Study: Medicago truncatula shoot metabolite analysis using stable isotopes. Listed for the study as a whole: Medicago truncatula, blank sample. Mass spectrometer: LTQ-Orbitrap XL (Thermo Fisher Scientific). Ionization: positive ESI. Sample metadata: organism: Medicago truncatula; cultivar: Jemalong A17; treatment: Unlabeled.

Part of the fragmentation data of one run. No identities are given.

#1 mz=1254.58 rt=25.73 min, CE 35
strong (>30%): 453.28 454.26 474.82 509.34 517.38 664.22 823.46 837.30 840.28 943.37 971.68 1015.63 1077.70 1136.58 1208.53 1210.83 1236.20
medium (5-30%): 435.77 469.33 470.42 473.53 586.52 609.67 612.45 628.35 646.50 657.13 713.11 804.35 871.44 901.51 1014.67 1016.57 1053.35 1107.32 1133.41

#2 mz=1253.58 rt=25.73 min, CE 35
strong (>30%): 563.51 735.38 876.27 953.69 971.36 1014.65 1042.07 1077.06 1091.24 1180.03 1208.86 1235.16 1236.24
medium (5-30%): 471.20 987.44 1015.42 1038.37 1053.01 1165.76 1191.52

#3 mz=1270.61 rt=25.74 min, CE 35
strong (>30%): 475.21 601.59 635.33 767.13 832.16 861.82 948.40 1033.45 1169.22 1226.49
medium (5-30%): 955.57 1076.86 1087.63 1089.89 1095.21 1139.45 1253.52 1254.63

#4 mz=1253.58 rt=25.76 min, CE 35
strong (>30%): 455.10 473.34 501.33 518.99 665.09 840.93
medium (5-30%): 409.31 427.26 437.22 439.42 440.87 472.66 500.62 583.13 602.84 619.12 628.91 631.02 633.39 647.35 648.89 650.74 664.48 676.50 677.14 694.28 695.10 714.92 796.87 804.61 808.91 826.61 839.95 972.40 973.08 1120.83

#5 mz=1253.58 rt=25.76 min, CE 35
strong (>30%): 473.43 529.52 683.11 845.59 1015.11 1220.97 1235.46
medium (5-30%): 820.02 883.43 891.20 1091.29 1191.83 1193.64

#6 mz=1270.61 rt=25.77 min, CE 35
strong (>30%): 473.18 677.02 840.09 925.53 937.56 1107.41 1184.26 1208.96 1225.83 1252.70
medium (5-30%): 395.25 499.55 583.81 628.26 645.24 868.26 1018.51

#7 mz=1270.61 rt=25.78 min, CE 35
strong (>30%): 570.07 821.13 1045.56 1095.64 1190.49 1253.63
medium (5-30%): 427.42 582.98 895.32

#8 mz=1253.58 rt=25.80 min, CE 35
strong (>30%): 473.19 501.17 519.23 665.02 840.74
medium (5-30%): 427.46 437.26 441.13 454.84 455.47 483.09 518.43 569.30 583.30 602.91 604.87 618.52 619.20 628.81 630.82 631.45 633.17 647.23 648.73 650.99 676.96 694.78 787.03 796.96 827.08 936.28 958.87 971.81 972.82 1104.68 1120.70

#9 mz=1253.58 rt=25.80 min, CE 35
strong (>30%): 627.06 742.38 758.80 1004.63 1034.68 1091.44 1106.21 1124.04 1162.81 1208.37 1240.50
medium (5-30%): 581.50 860.49 1107.81 1159.89 1191.92

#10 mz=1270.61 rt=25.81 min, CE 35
strong (>30%): 418.63 455.33 473.82 583.42 634.40 665.90 667.21 778.82 969.23 1135.65
medium (5-30%): 358.09 382.50 419.64 427.91 501.39 539.22 588.21 629.49 648.65 664.99 727.64 968.61 1021.15 1039.78 1248.27
weak (<5%): 438.03

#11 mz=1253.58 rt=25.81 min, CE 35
strong (>30%): 473.20 501.09 518.86 631.02 647.65 665.38 796.55
medium (5-30%): 437.39 455.42 519.47 565.14 600.54 611.56 613.24 623.41 659.39 664.75 675.91 677.04 741.05 742.53 759.73 794.55 826.92 840.36 899.89 919.54 935.47 936.81 954.82 966.73 971.95 972.66 1104.89 1120.62 1222.31

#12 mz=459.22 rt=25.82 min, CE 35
strong (>30%): 193.20 211.07 441.08
medium (5-30%): 135.16 175.14 423.06
weak (<5%): 133.07 231.00

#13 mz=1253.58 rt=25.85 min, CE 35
strong (>30%): 617.23 806.24 918.55 1024.36 1086.52 1142.44 1236.68
medium (5-30%): 501.01 602.40 627.70 701.13 861.63 1237.94

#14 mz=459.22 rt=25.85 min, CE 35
strong (>30%): 193.16 211.23
medium (5-30%): 135.06 175.17 423.25 441.23
weak (<5%): 133.11 440.55

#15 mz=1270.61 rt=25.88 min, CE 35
strong (>30%): 455.41 473.35 474.25 501.34 502.40 584.11 647.63 648.50 665.95
medium (5-30%): 375.26 391.34 393.20 409.58 410.37 412.51 422.35 427.57 428.44 437.24 438.30 456.35 472.68 483.88 518.97 519.97 565.31 583.04 588.09 589.64 598.45 612.14 616.22 620.16 634.31 664.97 727.49

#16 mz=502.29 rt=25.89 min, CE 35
strong (>30%): 176.89 209.10 455.34 456.33 457.03 484.30 485.01
medium (5-30%): 164.11 173.23 191.15 203.34 254.21 267.14 272.92 309.10 322.84 410.45 421.33 422.43 437.32 438.43 439.17 440.49 458.28 466.30 483.32
weak (<5%): 201.24 233.11 266.23 322.05 391.42 395.05 420.31 428.98 448.38 465.11

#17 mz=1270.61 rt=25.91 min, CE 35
strong (>30%): 455.27 456.35 473.14 474.25 501.22 502.36 648.39
medium (5-30%): 391.46 392.46 393.42 409.30 410.30 419.32 427.40 428.47 437.43 438.37 439.51 440.46 483.03 519.15 520.25 566.27 569.40 583.35 584.23 588.22 601.07 602.21 619.05 619.90 634.37 647.39 665.06 666.12 726.59

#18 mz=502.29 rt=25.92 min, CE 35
strong (>30%): 209.18 455.33 456.34 457.04 483.30 484.62
medium (5-30%): 173.23 176.77 191.25 208.53 254.29 266.75 272.99 309.12 322.86 391.30 419.39 421.11 422.40 437.34 438.33 439.17 440.49 458.53 465.35 483.99
weak (<5%): 190.46 201.28 215.26 393.12 403.26 428.80 447.34 466.26

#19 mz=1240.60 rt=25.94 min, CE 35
strong (>30%): 733.45 987.40 1099.30 1182.78 1203.37 1208.08 1221.62
medium (5-30%): 501.14 560.12 607.34 693.08 725.67 742.49 865.42 901.58 992.74 1010.20 1094.11 1104.75 1179.32
weak (<5%): 1222.27

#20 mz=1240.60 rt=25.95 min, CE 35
strong (>30%): 501.22 519.25 650.83 665.11 813.20 826.83 1221.99
medium (5-30%): 409.32 426.93 437.43 439.41 455.56 473.25 540.96 572.64 609.31 619.20 646.93 666.22 722.62 756.60 766.75 779.67 796.44 901.18 903.73 926.22 941.37 1079.56 1092.51 1121.09 1196.44
weak (<5%): 410.96 617.39 1195.32 1208.30

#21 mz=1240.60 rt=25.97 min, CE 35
strong (>30%): 761.43 770.27 970.33 1078.22 1093.16 1173.80
medium (5-30%): 413.28 470.21 564.62 626.05 631.47 807.32 811.15 1099.65 1196.82 1204.52 1222.29
weak (<5%): 455.36

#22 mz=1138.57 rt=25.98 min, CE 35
strong (>30%): 412.34 417.83 428.54 438.37 455.59 473.70 474.40 566.07 567.43 648.31 702.60 782.99 940.45 959.94 1035.63 1119.13 1120.66
medium (5-30%): 341.32 437.10 439.70 444.41 473.02 484.04 532.45 584.46 585.74 603.15 681.33 800.53 839.66 930.19 957.25 989.69 1006.16 1078.38 1094.42

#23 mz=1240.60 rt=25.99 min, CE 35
strong (>30%): 561.32 583.67 628.99 720.43 799.17 827.22 877.51 903.64 917.13 958.68 1057.74 1066.62 1151.14 1153.71 1204.95 1209.40 1223.45
medium (5-30%): 565.19 628.35 796.71 865.49 867.15 971.47 1029.20 1064.39 1180.31 1198.64
weak (<5%): 725.09

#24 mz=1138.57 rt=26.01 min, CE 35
strong (>30%): 427.41 453.69 456.36 501.04 502.31 519.44 616.37 619.37 665.53 736.35 815.14 934.55 975.37 1011.23 1120.53
medium (5-30%): 438.42 473.27 474.38 475.26 479.65 509.22 569.30 617.28 621.41 629.35 647.45 726.69 799.42 813.08 882.18 945.10 993.30 1025.43 1094.44 1106.18 1116.92

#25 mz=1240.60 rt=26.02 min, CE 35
strong (>30%): 486.54 783.79 947.54 996.33 1002.44 1195.85 1202.99 1205.47 1221.46 1222.47
medium (5-30%): 522.89 655.46 687.31 756.48 776.64 821.34 865.13 881.38 898.13 908.55 952.11 974.63 1142.62 1154.30 1155.60 1204.49 1223.42

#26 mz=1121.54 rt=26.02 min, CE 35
strong (>30%): 890.02 990.10
medium (5-30%): 666.17 765.99 767.37 778.19 778.98 877.82 878.56 945.09 958.87 969.76 1058.86 1061.00 1090.03 1103.46 1121.88
weak (<5%): 399.34 512.28 534.11 654.12 678.58 790.09 845.93 866.00 879.27 1077.17 1079.49 1102.24

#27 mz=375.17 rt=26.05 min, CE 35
strong (>30%): 235.01 253.08 271.10 357.01
medium (5-30%): 338.99

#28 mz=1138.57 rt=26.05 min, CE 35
strong (>30%): 391.16 473.36 584.45 779.23 951.54 958.65 1106.11 1120.25
medium (5-30%): 428.36 439.36 456.44 474.29 485.77 500.43 501.36 502.38 505.00 510.61 519.04 602.31 615.70 633.38 634.76 741.36 756.20 818.16 829.36 877.57 936.74 961.79 970.31 1008.66 1015.34 1052.56 1091.86 1094.95

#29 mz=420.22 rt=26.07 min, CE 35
strong (>30%): 235.12 253.15 357.01 375.01
medium (5-30%): 271.09 338.63 339.31 376.30
weak (<5%): 207.09 217.21 400.16

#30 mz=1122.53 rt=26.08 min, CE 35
strong (>30%): 473.20 501.28 519.20 665.06 840.84
medium (5-30%): 409.25 411.05 427.45 437.30 439.29 454.78 455.39 483.33 518.53 583.13 619.09 628.87 631.07 647.26 648.98 664.38 676.62 677.27 694.50 695.13 796.91 804.91 822.63 823.35 840.07 954.99 972.26 972.99
weak (<5%): 391.34 614.73 779.22
